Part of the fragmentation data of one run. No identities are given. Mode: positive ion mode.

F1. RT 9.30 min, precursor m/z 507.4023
[84.084,9] [85.100,17] [90.978,15] [113.072,10] [147.115,7] [155.064,7] [168.043,8] [191.086,10] [211.101,7] [215.996,9] [217.012,8] [281.112,10] [283.171,9] [285.248,10] [295.122,14] [306.086,11] [311.182,10] [335.187,10] [387.235,9] [446.362,8] [459.433,8] [460.800,8] [504.284,15] [505.289,13] [505.330,22] [505.400,10] [505.471,11] [507.403,100]

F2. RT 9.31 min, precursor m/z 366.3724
[95.085,30] [99.120,11] [101.070,11] [123.041,30] [139.076,13] [157.094,15] [161.081,10] [162.995,30] [163.072,17] [181.080,13] [184.888,13] [199.000,15] [209.079,11] [220.126,10] [233.022,14] [235.094,19] [263.118,10] [266.147,19] [296.900,21] [307.160,12] [307.215,12] [326.988,11] [364.340,16] [366.376,100]

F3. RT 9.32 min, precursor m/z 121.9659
[121.075,7] [121.966,62] [122.074,37] [122.097,100]

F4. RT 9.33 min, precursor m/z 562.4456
[99.082,8] [155.128,12] [252.263,9] [262.257,16] [264.273,61] [265.271,20] [282.276,9] [283.283,11] [334.240,10] [429.332,16] [457.270,11] [499.240,9] [521.039,9] [526.502,14] [544.508,45] [545.517,13] [558.528,8] [559.306,8] [559.378,50] [559.437,20] [559.520,43] [559.581,9] [560.346,8] [560.386,29] [560.432,13] [560.493,10] [560.533,24] [562.447,100]

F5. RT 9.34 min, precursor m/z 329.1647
[80.945,32] [85.027,50] [90.975,74] [102.052,37] [118.048,53] [124.087,100] [133.081,43] [138.061,35] [147.012,50] [149.052,46] [162.999,50] [166.099,51] [168.141,47] [182.058,32] [183.060,31] [197.083,35] [207.125,76] [211.043,37] [219.121,38] [230.138,46] [241.728,69] [255.125,43] [258.995,32] [269.133,53] [270.110,41] [302.823,32] [327.177,75] [327.256,49]

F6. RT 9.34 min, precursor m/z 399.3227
[123.040,31] [153.053,52] [181.025,48] [182.088,41] [184.889,93] [191.190,55] [197.076,50] [209.071,40] [217.200,34] [230.059,48] [261.997,38] [284.817,60] [285.820,41] [295.138,52] [299.239,38] [307.204,59] [325.133,47] [334.176,59] [339.258,41] [351.143,38] [353.798,34] [357.358,41] [359.306,50] [396.275,38] [397.188,100] [397.247,88] [397.291,62] [397.322,57]

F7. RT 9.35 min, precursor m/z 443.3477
[110.020,8] [117.080,7] [148.009,9] [165.091,7] [168.996,10] [190.024,8] [191.018,11] [195.064,9] [195.963,7] [197.080,8] [209.082,15] [226.120,9] [227.083,8] [238.158,9] [239.101,9] [295.160,9] [296.032,7] [309.136,7] [353.186,8] [399.250,8] [404.202,9] [424.407,12] [441.218,8] [441.280,13] [441.319,17] [441.372,8] [441.760,8] [443.348,100]

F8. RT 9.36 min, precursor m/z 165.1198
[84.043,4] [107.027,4] [107.063,5] [107.079,4] [108.056,3] [123.089,10] [124.046,3] [124.087,100] [125.094,4] [136.090,5] [137.064,5] [146.093,4] [148.087,21]

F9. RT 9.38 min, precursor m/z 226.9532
[80.949,7] [90.977,100] [116.076,11] [148.088,6] [151.085,7] [158.963,42] [169.051,8] [171.062,7] [176.983,6] [181.974,6] [185.040,7] [188.117,6]

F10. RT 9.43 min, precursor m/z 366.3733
[85.102,13] [86.104,16] [95.042,22] [124.117,17] [129.082,17] [138.129,13] [152.142,14] [158.960,15] [195.175,11] [212.067,16] [235.101,11] [235.127,13] [237.107,12] [254.146,18] [266.142,11] [305.170,13] [309.119,13] [309.205,11] [323.048,18] [324.310,10] [349.155,16] [349.365,13] [351.215,16] [364.151,14] [364.214,14] [364.252,18] [366.377,100]

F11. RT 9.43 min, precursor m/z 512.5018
[81.073,24] [84.089,15] [173.146,21] [182.091,19] [211.137,16] [228.206,28] [228.226,17] [239.135,22] [246.102,18] [266.281,23] [284.296,35] [285.298,26] [302.308,25] [303.314,18] [325.165,15] [340.118,22] [369.236,19] [401.187,15] [422.222,18] [438.385,16] [443.345,39] [469.298,36] [494.497,100] [495.487,32] [496.503,21] [510.415,42] [510.817,17] [512.498,97]

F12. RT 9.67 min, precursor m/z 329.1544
[87.974,7] [90.976,8] [95.044,9] [105.004,4] [121.059,4] [122.899,6] [123.039,6] [124.087,10] [149.060,6] [158.972,6] [165.115,4] [184.061,4] [184.981,5] [187.093,4] [201.069,3] [207.127,13] [208.130,5] [209.153,4] [239.097,5] [240.136,4] [255.121,15] [281.905,3] [283.147,4] [287.131,4] [327.139,17] [327.211,5] [329.156,100]

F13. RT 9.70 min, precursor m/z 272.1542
[80.950,3] [101.895,4] [135.005,5] [145.079,5] [147.090,4] [149.072,3] [177.088,5] [213.116,8] [214.136,4] [220.796,3] [229.154,6] [230.142,41] [231.095,4] [231.119,3] [254.139,8] [264.025,5] [270.254,5] [270.281,19] [270.312,3] [272.151,100]

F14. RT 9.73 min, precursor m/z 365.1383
[90.978,4] [99.944,6] [151.100,4] [158.964,11] [165.055,4] [170.036,4] [223.057,4] [226.949,4] [231.108,4] [264.199,3] [268.248,4] [291.145,4] [319.231,4] [345.180,3] [347.327,4] [363.124,7] [363.177,9] [363.245,6] [365.140,100]

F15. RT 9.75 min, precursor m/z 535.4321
[252.270,13] [264.270,100] [265.275,14] [282.279,18] [502.498,6] [520.509,45] [521.513,11] [535.434,8]

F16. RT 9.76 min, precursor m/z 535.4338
[252.270,9] [264.269,100] [265.272,13] [282.280,19] [502.497,5] [520.509,49] [521.514,10] [535.437,6]

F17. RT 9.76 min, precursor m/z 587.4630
[120.096,24] [180.075,18] [199.089,42] [211.076,23] [225.115,26] [237.182,18] [283.124,26] [298.307,46] [299.140,63] [311.186,29] [317.329,19] [324.151,21] [325.298,48] [344.274,18] [439.187,26] [467.289,20] [520.466,19] [533.461,31] [566.551,22] [584.392,26] [584.476,58] [584.549,34] [584.879,25] [585.237,44] [585.316,33] [585.472,83] [585.555,40] [587.461,100]

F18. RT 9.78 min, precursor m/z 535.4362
[252.270,13] [264.269,100] [265.273,11] [282.280,16] [502.497,5] [520.509,48] [521.512,9]

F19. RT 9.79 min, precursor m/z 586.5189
[131.085,3] [151.111,3] [163.140,4] [177.088,3] [180.106,3] [209.078,6] [219.109,3] [263.240,4] [298.312,4] [316.315,4] [321.176,4] [326.313,4] [435.277,3] [504.393,3] [520.459,4] [548.540,4] [553.504,3] [566.551,13] [567.552,12] [567.593,3] [583.422,7] [583.466,18] [583.878,8] [584.281,3] [584.407,10] [584.471,12] [584.554,19] [586.517,100]

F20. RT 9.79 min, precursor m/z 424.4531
[88.039,6] [123.041,6] [138.098,6] [148.010,8] [151.086,8] [163.071,10] [167.073,7] [179.106,6] [181.079,6] [202.087,6] [226.096,6] [227.196,9] [237.115,6] [256.263,6] [265.143,8] [267.107,6] [290.949,6] [303.146,6] [305.113,8] [309.128,7] [335.184,6] [363.190,10] [367.250,8] [380.204,6] [422.213,14] [422.332,6] [422.386,10] [424.455,100]

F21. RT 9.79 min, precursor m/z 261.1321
[90.975,10] [119.086,6] [123.117,6] [124.085,4] [126.028,10] [142.068,6] [148.120,6] [160.100,5] [201.092,5] [218.116,4] [261.131,100]

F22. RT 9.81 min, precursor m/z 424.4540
[90.977,19] [123.038,10] [123.075,8] [162.981,9] [171.007,9] [174.026,13] [179.048,9] [197.075,9] [207.098,8] [221.944,10] [235.099,16] [237.098,11] [251.119,9] [254.978,13] [261.171,9] [289.218,11] [309.137,9] [317.206,10] [323.185,9] [323.907,11] [325.220,10] [366.185,8] [377.233,11] [386.972,8] [410.301,9] [422.233,8] [422.353,10] [424.452,100]

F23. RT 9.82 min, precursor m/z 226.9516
[80.947,4] [90.976,100] [91.125,4] [119.976,5] [144.958,6] [148.087,6] [156.054,4] [158.966,29] [179.982,7] [183.100,6] [224.998,7] [226.949,5]

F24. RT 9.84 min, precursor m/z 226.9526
[90.977,100] [158.963,29] [179.987,7] [187.104,7] [212.100,5]

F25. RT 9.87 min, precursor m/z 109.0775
[108.081,19] [109.075,100]

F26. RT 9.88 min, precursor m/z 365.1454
[80.061,45] [94.061,68] [101.070,82] [125.021,47] [139.073,74] [149.052,87] [152.101,71] [165.054,55] [176.228,100] [208.017,45] [223.097,87] [226.917,45] [226.954,87] [230.240,47] [233.021,55] [293.133,58] [305.139,50] [306.216,47] [307.148,58] [330.195,61] [363.185,66] [363.257,66]

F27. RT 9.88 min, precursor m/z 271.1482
[99.117,10] [116.051,10] [133.983,11] [145.070,10] [148.085,32] [149.092,9] [150.068,12] [160.089,12] [171.074,9] [188.095,9] [200.098,11] [209.104,10] [213.038,13] [214.125,11] [217.166,12] [227.088,16] [228.122,10] [230.139,100] [231.110,10] [242.128,10] [256.264,10]

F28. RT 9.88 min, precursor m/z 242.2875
[85.099,13] [87.974,4] [90.978,6] [105.002,6] [107.058,6] [113.107,7] [123.080,6] [184.212,7] [195.970,9] [200.052,4] [201.023,4] [203.098,6] [213.984,5] [225.101,4] [242.284,100]

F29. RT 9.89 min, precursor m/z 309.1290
[85.051,5] [90.974,6] [137.060,6] [174.066,4] [177.093,6] [192.031,7] [248.200,5] [249.179,5] [267.124,8] [290.179,4] [291.131,6] [293.204,6] [307.093,6] [307.123,9] [307.153,5] [309.128,100]

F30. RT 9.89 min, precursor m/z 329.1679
[90.976,100] [95.028,18] [107.966,14] [123.078,18] [134.111,13] [136.069,14] [139.035,19] [149.065,18] [153.091,13] [158.966,24] [163.125,18] [174.104,14] [183.061,32] [188.118,12] [205.103,17] [207.128,34] [255.123,16] [259.091,14] [265.110,16] [269.142,14] [270.133,18] [271.161,16] [276.211,12] [283.152,58] [285.146,12] [299.114,18] [327.178,28] [327.347,18]

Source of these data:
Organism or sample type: Homo sapiens
MS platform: impact
This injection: extract: ethanol-water (9:1); time: day 2; material: feces; method: C18 reverse phase, ESI positive, Maxis Impact HD; clinical group: healthy
Study: Malawi Legume Study
